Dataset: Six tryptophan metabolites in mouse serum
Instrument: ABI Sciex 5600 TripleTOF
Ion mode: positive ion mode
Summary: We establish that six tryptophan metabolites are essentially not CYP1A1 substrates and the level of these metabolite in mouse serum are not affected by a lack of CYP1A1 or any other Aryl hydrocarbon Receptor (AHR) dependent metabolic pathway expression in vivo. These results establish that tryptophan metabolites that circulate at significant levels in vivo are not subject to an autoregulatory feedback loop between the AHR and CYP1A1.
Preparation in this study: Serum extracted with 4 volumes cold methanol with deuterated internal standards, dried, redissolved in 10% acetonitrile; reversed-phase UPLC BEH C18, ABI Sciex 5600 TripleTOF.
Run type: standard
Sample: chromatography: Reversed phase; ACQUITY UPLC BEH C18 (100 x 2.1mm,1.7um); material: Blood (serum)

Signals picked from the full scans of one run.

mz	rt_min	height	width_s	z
262.8563	8.75	2.2e2	14	-
73.9453	8.75	1.9e2	10	-
275.1634	8.75	1.9e2	29	-
410.2837	8.75	1.8e2	38	-
339.1413	8.75	1.8e2	17	-
327.1422	8.75	1.8e2	12	-
245.0985	8.75	1.6e2	33	-
283.1529	8.75	1.5e2	36	-
512.3479	8.75	1.2e2	36	-
160.9641	8.75	1.2e2	45	-
213.8872	8.75	6.1e1	19	-
214.9164	8.75	5.7e1	19	-
331.2096	8.79	1.6e3	17	1
265.0359	8.79	1.5e3	14	-
225.0428	8.79	1.2e3	7	-
336.9921	8.79	7.9e2	7	-
309.2275	8.79	4.3e2	24	-
130.9344	8.79	5.2e1	14	-
807.5702	8.83	7.5e1	17	-
321.1310	8.83	6.2e1	26	-
417.2093	8.87	1.6e2	14	-
345.1897	8.87	9.5e1	36	-
315.1412	8.87	6.2e1	17	-
184.1148	8.91	6.4e2	10	-
217.9572	8.91	2.6e2	7	-
236.1680	8.91	1.8e2	43	-
475.2869	8.91	1.5e2	48	-
432.2681	8.91	1.3e2	24	-
373.0982	8.91	1.1e2	29	-
299.1120	8.91	1.1e2	36	-
256.0793	8.91	1.0e2	59	-
223.9883	8.91	1.0e2	105	-
583.4046	8.91	1.0e2	14	-
355.0695	8.91	9.0e1	33	-
392.8166	8.91	7.6e1	33	-
396.2637	8.91	7.2e1	12	-
209.0793	8.91	6.6e1	14	-
547.3473	8.91	5.3e1	12	-
781.5593	8.95	4.8e2	10	-
806.5710	8.95	4.5e2	10	-
261.1317	8.95	4.0e2	12	-
341.0932	8.95	3.2e2	12	-
437.2370	8.95	2.8e2	21	-
301.1416	8.95	2.7e2	12	-
277.1059	8.95	2.5e2	21	-
239.1269	8.95	2.5e2	14	-
234.0975	8.95	2.4e2	17	-
314.1675	8.95	2.4e2	19	-
395.2653	8.95	2.1e2	19	-
297.1308	8.95	2.1e2	10	-
355.1760	8.95	2.0e2	26	-
385.2218	8.95	1.6e2	26	-
337.2211	8.95	1.2e2	17	-
309.1673	8.95	1.2e2	31	-
155.0696	8.95	1.2e2	24	-
230.8908	8.95	1.0e2	21	-
291.1573	8.99	8.1e1	36	-
321.1655	9.03	9.2e1	26	-
237.1123	9.03	8.2e1	24	-
397.1895	9.07	1.2e2	31	-
402.2173	9.07	7.9e1	19	-
417.1671	9.11	4.0e2	10	-
313.1618	9.11	3.5e2	69	-
418.1696	9.11	2.3e2	12	-
368.2676	9.11	1.6e2	10	-
481.2615	9.11	1.6e2	36	-
193.1210	9.11	1.5e2	71	-
151.0349	9.11	1.1e2	33	-
169.1229	9.11	7.9e1	45	-
153.0910	9.11	7.8e1	21	-
780.5535	9.15	5.4e2	14	-
301.1626	9.15	5.0e2	38	-
279.1772	9.15	2.9e2	14	-
351.2378	9.15	2.7e2	59	-
355.1115	9.15	2.5e2	14	-
445.2781	9.15	2.2e2	21	-
316.1787	9.15	2.1e2	12	-
110.9601	9.15	2.0e2	12	-
349.1937	9.15	2.0e2	45	-
174.9541	9.15	1.8e2	10	-
186.9824	9.15	1.8e2	10	-
223.0940	9.15	1.8e2	17	-
91.0134	9.15	1.8e2	45	-
137.9640	9.15	1.6e2	74	-
235.1674	9.15	1.6e2	38	-
303.1195	9.15	1.6e2	21	-
296.8612	9.15	1.6e2	17	-
139.9618	9.15	1.6e2	12	-
247.8965	9.15	1.5e2	12	-
299.1822	9.15	1.4e2	21	-
205.0830	9.15	1.1e2	12	-
285.2794	9.15	1.1e2	59	-
112.0060	9.15	1.1e2	71	-
171.0632	9.15	7.8e1	45	-
341.1590	9.15	7.4e1	21	-
97.0648	9.15	5.2e1	14	-
265.1432	9.23	5.4e1	12	-
171.0999	9.27	6.8e1	26	-
222.1466	9.31	1.7e2	12	-
225.1106	9.31	1.7e2	48	-
140.9628	9.31	1.1e2	14	-
225.9121	9.31	1.1e2	14	-
134.0810	9.31	1.0e2	133	-
384.3033	9.31	9.3e1	26	-
73.9447	9.31	8.8e1	14	-
204.1003	9.31	6.8e1	24	-
441.2986	9.31	6.8e1	12	-
113.0597	9.31	6.3e1	45	-
115.9388	9.31	4.9e1	19	-
186.9807	9.35	2.8e2	17	-
387.1991	9.35	2.6e2	21	-
239.1260	9.35	2.5e2	10	-
257.2494	9.35	2.3e2	10	-
281.1352	9.35	2.3e2	10	-
191.1053	9.35	2.2e2	10	-
381.1867	9.35	2.1e2	19	-
182.9848	9.35	2.1e2	14	-
293.1374	9.35	2.1e2	21	-
140.9948	9.35	1.9e2	31	-
154.9655	9.35	1.8e2	21	-
275.1621	9.35	1.8e2	21	-
785.5882	9.35	1.7e2	14	-
783.5750	9.35	1.5e2	45	-
139.9865	9.35	1.2e2	57	-
158.0042	9.35	1.2e2	14	-
219.8968	9.35	9.9e1	14	-
315.1425	9.35	9.5e1	31	-
87.9361	9.35	8.8e1	50	-
226.9510	9.35	8.1e1	21	-
250.1792	9.35	5.6e1	12	-
350.0679	9.39	2.1e2	10	-
332.2106	9.39	1.3e2	14	-
396.2642	9.39	1.1e2	21	-
201.0736	9.39	6.7e1	21	-
253.1797	9.39	6.4e1	21	-
252.1592	9.43	1.3e2	36	-
251.1267	9.47	1.4e2	43	-
301.0775	9.47	1.3e2	29	-
279.1576	9.47	1.1e2	38	-
398.7631	9.47	1.1e2	62	-
79.0207	9.47	1.1e2	26	-
505.3384	9.47	1.1e2	21	-
250.1453	9.47	1.0e2	29	-
267.1213	9.47	1.0e2	57	-
89.5068	9.47	9.1e1	36	-
184.8854	9.47	9.0e1	45	-
223.1314	9.47	8.5e1	26	-
390.2521	9.51	1.5e2	17	-
243.8838	9.51	1.5e2	21	-
484.3492	9.51	1.4e2	14	-
287.1484	9.51	1.2e2	48	-
476.3043	9.51	9.7e1	36	-
237.1093	9.51	7.8e1	12	-
165.0890	9.51	7.8e1	45	-
417.2464	9.54	3.2e2	26	-
525.3636	9.54	2.9e2	10	-
459.2578	9.54	2.5e2	10	-
373.1864	9.54	2.5e2	19	-
475.2871	9.54	2.3e2	40	-
426.3082	9.54	2.3e2	19	-
327.1784	9.54	2.1e2	21	-
271.1131	9.54	2.1e2	24	-
249.1847	9.54	2.1e2	62	-
258.1400	9.54	2.0e2	26	-
261.1319	9.54	1.9e2	88	-
277.1018	9.54	1.8e2	21	-
547.3480	9.54	1.7e2	45	-
160.9628	9.54	1.5e2	26	-
62.0235	9.54	1.4e2	57	-
117.9591	9.54	1.3e2	12	-
388.2415	9.54	1.3e2	29	-
429.2441	9.54	1.3e2	24	-
533.3296	9.54	1.2e2	24	-
360.2081	9.54	1.2e2	21	-
353.1585	9.54	1.2e2	50	-
583.4058	9.54	1.0e2	21	-
279.1179	9.54	8.8e1	17	-
323.1505	9.54	8.6e1	17	-
120.9685	9.54	7.6e1	40	-
304.8901	9.54	7.4e1	21	-
67.5224	9.54	7.0e1	29	-
295.8528	9.54	6.2e1	33	-
52.0054	9.54	4.6e1	31	-
277.1426	9.58	9.5e1	52	-
283.1785	9.58	6.0e1	14	-
356.2805	9.66	7.3e1	14	-
87.9365	9.66	6.4e1	29	-
197.1154	9.66	6.3e1	14	-
82.9964	9.70	3.6e2	356	-
355.1108	9.70	1.5e2	31	-
437.2328	9.70	1.5e2	21	-
330.1958	9.70	1.4e2	38	-
285.2807	9.70	1.4e2	52	-
309.2045	9.70	1.2e2	14	-
412.2892	9.70	1.2e2	29	-
309.1708	9.70	1.2e2	24	-
230.8901	9.70	1.2e2	19	-
296.8627	9.70	1.1e2	14	-
169.1214	9.70	9.4e1	48	-
101.9641	9.70	8.5e1	57	-
267.1544	9.70	7.5e1	19	-
315.1785	9.74	8.6e2	21	1
760.5763	9.74	5.2e2	12	-
293.1972	9.74	4.6e2	10	-
385.2208	9.74	4.1e2	14	-
255.0591	9.74	4.0e2	10	-
309.1280	9.74	3.8e2	10	-
234.0958	9.74	2.9e2	12	-
313.1435	9.74	2.6e2	29	-
337.2244	9.74	2.2e2	14	-
397.1837	9.74	2.1e2	21	-
219.8978	9.74	1.8e2	14	-
311.1479	9.74	1.7e2	33	-
245.1018	9.74	1.6e2	24	-
265.8617	9.74	1.5e2	21	-
399.2039	9.74	1.2e2	17	-
77.9985	9.74	1.2e2	154	-
445.2430	9.74	1.1e2	12	-
341.1940	9.74	1.1e2	12	-
414.2704	9.74	1.1e2	40	-
207.1379	9.74	1.1e2	21	-
214.9163	9.74	9.9e1	24	-
323.1459	9.74	9.7e1	19	-
251.1629	9.74	9.6e1	12	-
174.9560	9.74	8.9e1	17	-
91.5046	9.74	6.2e1	17	-
295.8536	9.74	5.2e1	12	-
235.1316	9.82	1.6e2	19	-
784.5833	9.82	1.3e2	43	-
247.8915	9.82	8.8e1	31	-
410.2797	9.82	7.8e1	19	-
132.9634	9.82	5.3e1	24	-
467.3239	9.86	2.3e2	19	-
307.1521	9.86	2.1e2	17	-
313.9066	9.86	2.1e2	55	-
225.9140	9.86	1.8e2	19	-
371.2041	9.86	1.7e2	36	-
237.1478	9.86	1.6e2	55	-
307.1880	9.86	1.5e2	26	-
429.2456	9.86	1.5e2	36	-
442.3347	9.86	1.4e2	21	-
251.1834	9.86	1.3e2	52	-
139.9635	9.86	8.3e1	24	-
171.0623	9.86	8.2e1	19	-
297.1666	9.86	6.9e1	24	-
103.9567	9.86	6.6e1	24	-
186.9560	9.90	6.2e2	86	-
371.1010	9.90	3.5e2	14	-
357.1901	9.90	3.2e2	10	-
526.2944	9.90	3.1e2	26	-
295.1560	9.90	2.0e2	17	-
125.9640	9.90	1.8e2	55	-
139.1115	9.90	1.8e2	55	-
302.1652	9.90	1.6e2	21	-
288.9223	9.90	1.5e2	19	-
213.1478	9.90	1.5e2	14	-
294.8642	9.90	1.5e2	31	-
70.9904	9.90	1.4e2	14	-
367.1729	9.90	1.3e2	21	-
171.1413	9.90	1.3e2	17	-
381.1873	9.90	1.3e2	21	-
371.3590	9.90	1.3e2	17	-
345.1886	9.90	1.2e2	33	-
239.1617	9.90	1.2e2	19	-
153.0542	9.90	1.1e2	31	-
148.9327	9.90	9.7e1	76	-
221.1533	9.90	9.7e1	69	-
187.9263	9.90	7.1e1	10	-
783.5768	9.94	4.0e2	12	-
369.1953	9.94	3.3e2	19	-
195.9124	9.94	3.1e2	24	-
241.1412	9.94	2.3e2	12	-
453.3051	9.94	2.3e2	21	-
371.3171	9.94	2.0e2	14	-
393.2106	9.94	1.9e2	19	-
533.3407	9.94	1.8e2	17	-
283.1563	9.94	9.0e1	19	-
172.9568	9.94	8.4e1	45	-
199.1338	9.94	7.5e1	24	-
167.1066	9.94	6.9e1	12	-
414.2719	10.06	1.6e2	19	-
296.8686	10.06	1.2e2	14	-
337.1631	10.06	1.1e2	21	-
398.7629	10.06	1.0e2	12	-
184.8852	10.06	9.4e1	12	-
235.1664	10.06	8.8e1	19	-
209.1521	10.06	8.3e1	21	-
383.3694	10.06	6.7e1	26	-
79.0209	10.06	5.8e1	12	-
389.2517	10.10	1.1e3	17	1
251.1860	10.10	5.1e2	12	-
365.1974	10.10	4.3e2	10	-
367.2687	10.10	3.9e2	24	-
68.9932	10.10	3.4e2	318	-
157.1210	10.10	3.1e2	12	-
384.2986	10.10	2.7e2	31	-
341.0955	10.10	2.3e2	12	-
257.2492	10.10	2.0e2	12	-
111.0094	10.10	1.9e2	10	-
272.1542	10.10	1.8e2	17	-
209.9350	10.10	1.7e2	52	-
207.1344	10.10	1.6e2	10	-
201.0742	10.10	1.5e2	48	-
155.0683	10.10	1.4e2	26	-
125.0941	10.10	1.3e2	24	-
275.1619	10.10	1.1e2	10	-
139.9878	10.10	9.9e1	12	-
299.1102	10.14	3.4e2	19	-
512.3451	10.14	8.7e1	21	-
73.0282	10.18	4.7e2	10	-
80.0492	10.18	5.8e1	33	-
262.0501	10.22	3.6e2	12	-
275.0820	10.22	2.1e2	12	-
368.2700	10.22	2.1e2	19	-
503.2887	10.22	2.1e2	19	-
453.3078	10.22	2.0e2	14	-
239.0928	10.22	2.0e2	21	-
505.3362	10.22	1.9e2	21	-
783.5859	10.22	1.8e2	24	-
135.0654	10.22	1.7e2	14	-
115.0752	10.22	1.3e2	69	-
191.9351	10.22	1.3e2	36	-
123.9648	10.22	1.2e2	45	-
123.0809	10.22	1.2e2	21	-
135.9258	10.22	1.1e2	69	-
219.8979	10.22	9.4e1	45	-
357.1516	10.22	9.3e1	21	-
211.1709	10.22	9.2e1	14	-
165.0904	10.22	9.0e1	19	-
272.8782	10.22	8.7e1	29	-
339.1781	10.22	8.4e1	21	-
425.1696	10.26	3.9e2	17	-
395.2641	10.26	3.5e2	17	-
67.0215	10.26	3.1e2	437	-
417.2457	10.26	3.0e2	14	-
459.2576	10.26	2.9e2	21	-
193.1576	10.26	2.8e2	14	-
349.1918	10.26	2.7e2	21	-
293.2000	10.26	2.6e2	45	-
279.0938	10.26	2.4e2	40	-
387.2021	10.26	2.2e2	24	-
332.2143	10.26	2.0e2	14	-
223.1681	10.26	1.9e2	17	-
345.1455	10.26	1.8e2	29	-
195.1380	10.26	1.8e2	19	-
183.0636	10.26	1.7e2	26	-
161.0115	10.26	1.7e2	19	-
119.0867	10.26	1.4e2	71	-
171.1374	10.26	1.1e2	24	-
109.9439	10.26	1.1e2	33	-
230.8909	10.26	8.5e1	14	-
158.1530	10.26	7.8e1	17	-
109.1005	10.30	3.4e2	14	-
415.2324	10.30	2.3e2	21	-
153.0900	10.30	2.1e2	12	-
249.1481	10.30	1.6e2	19	-
369.1904	10.30	1.6e2	19	-
239.1278	10.30	1.6e2	12	-
163.0766	10.30	1.5e2	157	-
279.1813	10.30	1.4e2	17	-
171.0993	10.30	1.4e2	50	-
223.1315	10.30	1.2e2	45	-
281.1387	10.30	1.2e2	24	-
267.1568	10.30	1.2e2	29	-
258.1391	10.30	1.1e2	21	-
101.0593	10.30	1.1e2	57	-
73.9446	10.30	9.8e1	57	-
179.1070	10.30	8.9e1	17	-
209.1543	10.30	8.1e1	14	-
155.0026	10.30	7.1e1	14	-
202.2165	10.34	2.0e2	7	-
396.2624	10.38	9.1e1	26	-
233.0785	10.38	9.0e1	29	-
139.1110	10.42	2.5e2	12	-
193.1236	10.42	1.0e2	19	-
257.1371	10.46	8.7e2	12	-
253.1792	10.46	1.7e2	29	-
223.9893	10.46	1.3e2	81	-
337.1652	10.46	1.2e2	14	-
297.1678	10.46	1.2e2	12	-
301.0792	10.46	1.2e2	10	-
205.0851	10.46	1.2e2	40	-
243.8845	10.46	1.1e2	21	-
151.1117	10.46	9.2e1	31	-
193.0851	10.46	9.1e1	43	-
251.1654	10.46	7.5e1	40	-
162.0761	10.49	7.7e2	249	-
241.8841	10.49	3.7e2	12	-
401.2156	10.49	3.7e2	19	-
211.0940	10.49	3.4e2	10	-
159.9636	10.49	3.2e2	221	-
289.1255	10.49	2.3e2	12	-
213.8867	10.49	2.1e2	24	-
291.1561	10.49	2.1e2	10	-
282.1439	10.49	2.0e2	17	-
484.3490	10.49	1.9e2	24	-
253.1408	10.49	1.9e2	24	-
367.1742	10.49	1.6e2	12	-
228.1956	10.49	1.5e2	7	-
393.2160	10.49	1.5e2	17	-
